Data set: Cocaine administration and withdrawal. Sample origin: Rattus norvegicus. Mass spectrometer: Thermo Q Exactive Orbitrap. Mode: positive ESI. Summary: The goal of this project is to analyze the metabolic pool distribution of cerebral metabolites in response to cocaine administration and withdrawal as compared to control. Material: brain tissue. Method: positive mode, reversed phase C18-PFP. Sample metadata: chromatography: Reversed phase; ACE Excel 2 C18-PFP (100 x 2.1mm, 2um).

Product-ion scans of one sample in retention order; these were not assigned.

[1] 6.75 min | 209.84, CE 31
1) 139.06 / 864
2) 163.00 / 1120
3) 164.00 / 742
4) 167.11 / 866
5) 178.00 / 9999
6) 191.09 / 347
7) 192.09 / 550

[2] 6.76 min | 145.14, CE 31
1) 85.11 / 7612
2) 86.13 / 535
3) 98.29 / 301
4) 99.12 / 2016
5) 103.20 / 459
6) 127.01 / 9999

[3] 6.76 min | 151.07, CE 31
1) 89.17 / 414
2) 91.16 / 339
3) 93.12 / 937
4) 105.18 / 441
5) 107.17 / 9999
6) 109.12 / 4101
7) 121.09 / 306
8) 122.09 / 1291
9) 123.10 / 6503
10) 124.19 / 398
11) 131.92 / 6450
12) 132.99 / 5912
13) 134.17 / 431

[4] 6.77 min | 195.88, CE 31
1) 163.93 / 9999
2) 178.07 / 311

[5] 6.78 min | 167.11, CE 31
1) 81.04 / 548
2) 95.10 / 557
3) 105.09 / 780
4) 107.10 / 1721
5) 109.22 / 686
6) 111.12 / 395
7) 120.09 / 4480
8) 121.09 / 8373
9) 122.11 / 694
10) 123.08 / 1878
11) 124.17 / 637
12) 125.13 / 1433
13) 126.17 / 397
14) 130.05 / 409
15) 131.19 / 449
16) 132.09 / 479
17) 133.14 / 348
18) 134.04 / 920
19) 135.04 / 7123
20) 136.04 / 739
21) 136.96 / 367
22) 138.11 / 2142
23) 139.15 / 3823
24) 140.08 / 814
25) 148.16 / 2118
26) 149.07 / 9999
27) 150.01 / 1626

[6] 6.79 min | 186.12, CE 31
1) 95.00 / 621
2) 97.13 / 341
3) 104.14 / 591
4) 110.11 / 5869
5) 111.19 / 958
6) 120.05 / 731
7) 123.21 / 2104
8) 125.22 / 300
9) 126.13 / 493
10) 138.16 / 554
11) 139.17 / 1963
12) 140.18 / 978
13) 141.13 / 605
14) 142.31 / 310
15) 143.08 / 1315
16) 144.01 / 377
17) 149.13 / 939
18) 151.01 / 1944
19) 153.04 / 667
20) 154.03 / 831
21) 157.10 / 2297
22) 158.10 / 944
23) 167.04 / 8793
24) 168.23 / 6035
25) 169.02 / 9999
26) 169.97 / 5571

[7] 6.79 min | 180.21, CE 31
1) 132.19 / 696
2) 133.16 / 7602
3) 134.13 / 9999
4) 135.14 / 2107
5) 148.03 / 351
6) 151.03 / 2214
7) 152.15 / 2344
8) 153.17 / 373
9) 161.06 / 779
10) 162.23 / 3340
11) 163.10 / 7817

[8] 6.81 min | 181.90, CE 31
1) 133.11 / 4140
2) 134.12 / 9999
3) 135.11 / 3735
4) 136.09 / 468
5) 148.99 / 3628
6) 150.03 / 351
7) 154.09 / 578
8) 161.98 / 313
9) 163.15 / 947
10) 164.09 / 848

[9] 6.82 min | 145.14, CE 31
1) 85.12 / 7319
2) 86.22 / 505
3) 99.08 / 2049
4) 103.19 / 406
5) 127.04 / 9999

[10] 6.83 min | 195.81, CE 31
1) 148.97 / 317
2) 163.24 / 1185
3) 163.95 / 9999
4) 177.04 / 665
5) 178.06 / 710

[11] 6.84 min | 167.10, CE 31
1) 81.09 / 358
2) 93.10 / 311
3) 97.27 / 352
4) 105.04 / 914
5) 107.21 / 1592
6) 109.18 / 604
7) 111.16 / 451
8) 120.07 / 4511
9) 121.09 / 8671
10) 122.27 / 818
11) 123.23 / 1816
12) 124.10 / 898
13) 125.09 / 1276
14) 126.05 / 331
15) 131.00 / 507
16) 132.02 / 369
17) 134.06 / 700
18) 135.03 / 4170
19) 135.98 / 644
20) 138.13 / 2059
21) 139.07 / 4511
22) 140.12 / 612
23) 148.28 / 1764
24) 149.04 / 9999
25) 150.06 / 1538
26) 151.14 / 331

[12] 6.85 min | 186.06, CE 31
1) 77.11 / 501
2) 95.01 / 567
3) 104.09 / 704
4) 110.08 / 5405
5) 111.13 / 975
6) 120.09 / 816
7) 123.23 / 2439
8) 125.05 / 309
9) 126.06 / 540
10) 129.15 / 346
11) 138.24 / 639
12) 139.12 / 2250
13) 140.20 / 975
14) 141.08 / 644
15) 142.25 / 439
16) 143.03 / 1352
17) 143.95 / 375
18) 145.97 / 370
19) 149.08 / 868
20) 150.32 / 395
21) 151.17 / 1349
22) 153.00 / 1014
23) 153.96 / 738
24) 157.07 / 2344
25) 158.17 / 627
26) 167.13 / 9999
27) 168.29 / 5639
28) 169.07 / 8681
29) 170.11 / 6801
